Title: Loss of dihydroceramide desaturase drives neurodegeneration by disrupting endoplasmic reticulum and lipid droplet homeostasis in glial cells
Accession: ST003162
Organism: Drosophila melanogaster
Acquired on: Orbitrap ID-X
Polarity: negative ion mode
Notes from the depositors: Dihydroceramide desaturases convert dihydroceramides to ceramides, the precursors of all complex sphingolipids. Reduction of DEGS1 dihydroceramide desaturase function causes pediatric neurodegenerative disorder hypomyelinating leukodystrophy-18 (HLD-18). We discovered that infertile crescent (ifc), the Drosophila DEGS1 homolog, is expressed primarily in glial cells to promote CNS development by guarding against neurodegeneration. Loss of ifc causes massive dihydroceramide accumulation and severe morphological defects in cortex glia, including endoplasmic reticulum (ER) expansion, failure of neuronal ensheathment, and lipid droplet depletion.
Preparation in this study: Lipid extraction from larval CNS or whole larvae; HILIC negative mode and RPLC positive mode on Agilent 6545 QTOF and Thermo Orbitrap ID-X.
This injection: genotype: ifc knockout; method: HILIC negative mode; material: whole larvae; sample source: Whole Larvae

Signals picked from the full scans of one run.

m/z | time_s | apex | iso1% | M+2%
94.981 | 10 | 1.0e6 | - | -
94.981 | 13 | 9.7e5 | - | -
94.981 | 15 | 8.6e5 | - | -
94.981 | 17 | 8.7e5 | - | -
93.010 | 19 | 2.9e5 | - | -
94.981 | 19 | 8.4e5 | - | -
93.010 | 20 | 2.9e5 | - | -
94.981 | 24 | 8.2e5 | - | -
94.981 | 26 | 7.9e5 | - | -
94.981 | 38 | 8.0e5 | - | -
94.981 | 45 | 9.9e5 | - | -
93.010 | 45 | 3.8e5 | 4 | -
94.981 | 46 | 9.4e5 | - | -
325.184 | 47 | 4.1e6 | 18 | 3
339.199 | 47 | 3.0e6 | 17 | 3
311.169 | 47 | 1.3e6 | 15 | 4
298.943 | 47 | 8.2e5 | 4 | 4
202.079 | 47 | 4.6e5 | - | -
297.153 | 47 | 2.5e5 | 13 | 5
745.503 | 47 | 2.2e5 | 40 | -
265.148 | 47 | 2.1e5 | 10 | -
833.520 | 49 | 7.0e5 | 60 | 22
786.531 | 49 | 5.1e5 | 49 | 18
758.499 | 49 | 3.4e5 | 41 | -
239.129 | 49 | 2.3e5 | - | -
859.535 | 50 | 6.0e5 | 52 | -
807.505 | 50 | 3.3e5 | - | -
171.112 | 50 | 2.8e5 | - | -
857.520 | 50 | 2.3e5 | 44 | -
173.489 | 50 | 2.2e5 | - | -
779.475 | 50 | 2.1e5 | - | -
293.176 | 50 | 2.8e6 | 13 | -
236.105 | 50 | 4.1e5 | 19 | -
221.155 | 50 | 3.4e5 | 19 | -
410.291 | 50 | 3.1e5 | 23 | -
269.249 | 50 | 3.0e5 | 22 | -
384.275 | 50 | 2.9e5 | 16 | -
805.490 | 50 | 4.6e5 | 55 | -
831.505 | 50 | 3.9e5 | - | -
202.069 | 50 | 3.7e5 | - | -
202.066 | 50 | 2.2e5 | - | -
784.515 | 50 | 2.2e5 | - | -
255.233 | 51 | 2.0e7 | 16 | 1
253.218 | 51 | 1.5e7 | 16 | 2
281.249 | 51 | 1.2e7 | 16 | 1
283.264 | 51 | 5.4e6 | 19 | 2
279.233 | 51 | 3.3e6 | 19 | 3
833.521 | 51 | 6.8e5 | - | -
859.537 | 51 | 6.0e5 | 52 | -
227.202 | 51 | 6.7e7 | 15 | 1
225.186 | 51 | 3.9e7 | 14 | 1
213.186 | 51 | 8.5e6 | 14 | 1
157.123 | 51 | 2.3e6 | - | -
241.217 | 51 | 8.3e5 | 18 | -
202.071 | 51 | 6.4e5 | - | -
204.642 | 51 | 4.2e5 | 27 | -
311.295 | 51 | 3.4e5 | 22 | -
277.217 | 51 | 3.0e5 | 30 | -
202.067 | 51 | 2.5e5 | - | -
202.088 | 51 | 2.3e5 | - | -
223.171 | 51 | 2.2e5 | - | -
267.233 | 51 | 2.0e5 | - | -
199.171 | 52 | 2.0e7 | 13 | 1
170.611 | 52 | 6.8e6 | 18 | -
197.155 | 52 | 8.5e5 | 14 | -
190.627 | 52 | 8.3e5 | 20 | -
382.259 | 52 | 6.9e5 | - | -
191.634 | 52 | 4.6e5 | 34 | -
239.202 | 52 | 3.6e5 | - | -
202.056 | 52 | 2.5e5 | - | -
202.064 | 52 | 2.5e5 | - | -
128.035 | 52 | 2.1e5 | - | -
344.234 | 52 | 2.1e5 | - | -
211.170 | 52 | 2.0e5 | - | -
362.244 | 52 | 4.0e6 | 17 | 2
173.488 | 52 | 3.6e5 | - | -
384.275 | 52 | 3.5e5 | 31 | -
758.500 | 52 | 2.9e5 | - | -
339.205 | 52 | 2.8e5 | - | -
353.220 | 52 | 2.0e5 | - | -
209.191 | 53 | 7.2e5 | 14 | -
207.175 | 53 | 3.8e5 | - | -
342.228 | 53 | 1.5e7 | 17 | -
340.212 | 53 | 6.6e6 | 16 | -
356.244 | 53 | 5.5e6 | 17 | 2
176.611 | 53 | 5.2e6 | 21 | -
177.619 | 53 | 4.4e6 | 19 | -
328.213 | 53 | 2.5e6 | 18 | -
169.603 | 53 | 1.2e6 | 24 | -
163.603 | 53 | 1.2e6 | 14 | -
202.084 | 53 | 6.9e5 | - | -
241.181 | 53 | 3.5e5 | 25 | -
202.086 | 53 | 3.4e5 | - | -
200.057 | 53 | 3.2e5 | - | -
185.155 | 53 | 2.9e5 | - | -
354.228 | 53 | 9.8e6 | 16 | -
157.123 | 53 | 9.4e6 | 10 | -
314.197 | 53 | 7.3e6 | 14 | -
171.139 | 53 | 1.2e6 | 11 | -
163.076 | 53 | 2.6e5 | 17 | -
